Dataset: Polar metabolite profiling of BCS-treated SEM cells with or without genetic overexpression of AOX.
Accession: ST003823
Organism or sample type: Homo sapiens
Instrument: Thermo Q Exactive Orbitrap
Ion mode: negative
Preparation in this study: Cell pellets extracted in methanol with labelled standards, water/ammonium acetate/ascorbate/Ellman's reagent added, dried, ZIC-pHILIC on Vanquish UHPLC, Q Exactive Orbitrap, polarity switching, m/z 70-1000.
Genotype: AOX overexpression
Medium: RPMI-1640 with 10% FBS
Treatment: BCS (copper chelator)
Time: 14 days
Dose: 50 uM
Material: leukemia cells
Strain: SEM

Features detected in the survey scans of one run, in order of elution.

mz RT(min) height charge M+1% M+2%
675.073 9.97 2.8e5 1 34 13
343.019 9.97 1.4e5 - - -
489.075 9.97 7.5e4 - - -
218.031 9.97 4.7e5 - - -
141.092 9.97 1.0e5 - - -
199.134 9.97 9.1e4 - - -
129.014 9.97 8.7e4 - - -
858.139 9.97 8.0e4 - - -
100.987 9.97 7.2e4 - - -
211.134 9.97 6.4e4 - - -
169.123 9.97 5.2e4 - - -
130.087 9.97 5.0e4 - - -
564.111 9.97 5.0e4 - - -
381.045 10.00 7.6e5 1 9 -
71.014 10.00 5.1e5 - - -
127.999 10.00 2.3e5 - - -
150.002 10.00 1.6e5 - - -
193.035 10.00 1.1e5 - - -
135.045 10.00 8.2e4 - - -
201.077 10.00 7.0e4 - - -
234.158 10.00 6.3e4 - - -
213.149 10.00 6.3e4 - - -
446.033 10.00 5.1e4 - - -
164.056 10.02 1.9e5 - - -
96.977 10.02 1.2e5 - - -
191.091 10.02 8.5e4 - - -
385.015 10.02 6.3e4 - - -
275.041 10.02 6.0e4 - - -
170.009 10.02 5.8e4 - - -
223.134 10.02 5.1e4 - - -
584.124 10.05 2.5e5 1 17 -
566.114 10.05 2.2e5 1 20 -
216.020 10.05 8.2e4 - - -
393.037 10.05 8.2e4 - - -
411.048 10.07 4.0e5 - - -
425.003 10.07 3.6e5 - - -
443.013 10.07 3.6e5 - - -
520.990 10.07 1.7e5 - - -
502.980 10.07 1.4e5 - - -
71.014 10.07 6.2e5 - - -
136.040 10.07 2.3e5 - - -
95.980 10.07 1.9e5 - - -
147.024 10.07 1.8e5 - - -
361.039 10.07 1.7e5 - - -
173.082 10.07 1.4e5 - - -
129.024 10.07 1.4e5 - - -
461.024 10.07 9.4e4 - - -
602.134 10.07 9.4e4 1 16 -
146.983 10.07 8.9e4 - - -
128.980 10.07 7.5e4 - - -
198.061 10.07 7.2e4 - - -
599.020 10.07 7.0e4 1 25 -
177.004 10.07 6.4e4 - - -
220.147 10.07 5.3e4 - - -
130.023 10.10 1.2e6 - - -
390.036 10.10 1.1e6 - - -
115.076 10.10 7.9e5 - - -
112.988 10.10 6.3e5 - - -
392.036 10.10 6.2e5 - - -
374.042 10.10 6.2e5 - - -
392.051 10.10 5.8e5 - - -
365.054 10.10 5.7e5 - - -
350.975 10.10 5.7e5 - - -
260.992 10.10 5.7e5 - - -
347.043 10.10 4.3e5 - - -
276.987 10.10 3.7e5 - - -
217.016 10.10 3.0e5 - - -
362.993 10.10 2.8e5 - - -
130.998 10.10 2.8e5 - - -
275.013 10.10 2.2e5 - - -
550.117 10.10 1.7e5 - - -
277.144 10.10 1.7e5 - - -
364.057 10.10 1.5e5 - - -
380.052 10.10 1.3e5 - - -
585.076 10.10 1.1e5 - - -
229.959 10.10 1.1e5 - - -
487.100 10.10 1.0e5 - - -
321.001 10.10 1.0e5 - - -
568.130 10.10 9.3e4 - - -
362.042 10.10 8.0e4 - - -
135.971 10.10 7.9e4 - - -
117.056 10.10 7.7e4 - - -
86.001 10.10 7.6e4 - - -
173.026 10.10 7.3e4 - - -
389.033 10.10 7.3e4 - - -
129.058 10.10 7.1e4 - - -
436.054 10.10 7.1e4 - - -
297.883 10.10 6.9e4 - - -
278.998 10.10 6.6e4 - - -
323.062 10.10 6.0e4 - - -
335.043 10.10 6.0e4 - - -
418.044 10.10 5.9e4 - - -
412.049 10.10 5.7e4 - - -
471.025 10.10 5.7e4 - - -
235.027 10.10 5.5e4 - - -
331.049 10.10 5.4e4 - - -
523.074 10.10 5.4e4 - - -
521.993 10.10 5.2e4 - - -
583.023 10.10 4.9e4 - - -
433.027 10.10 4.9e4 - - -
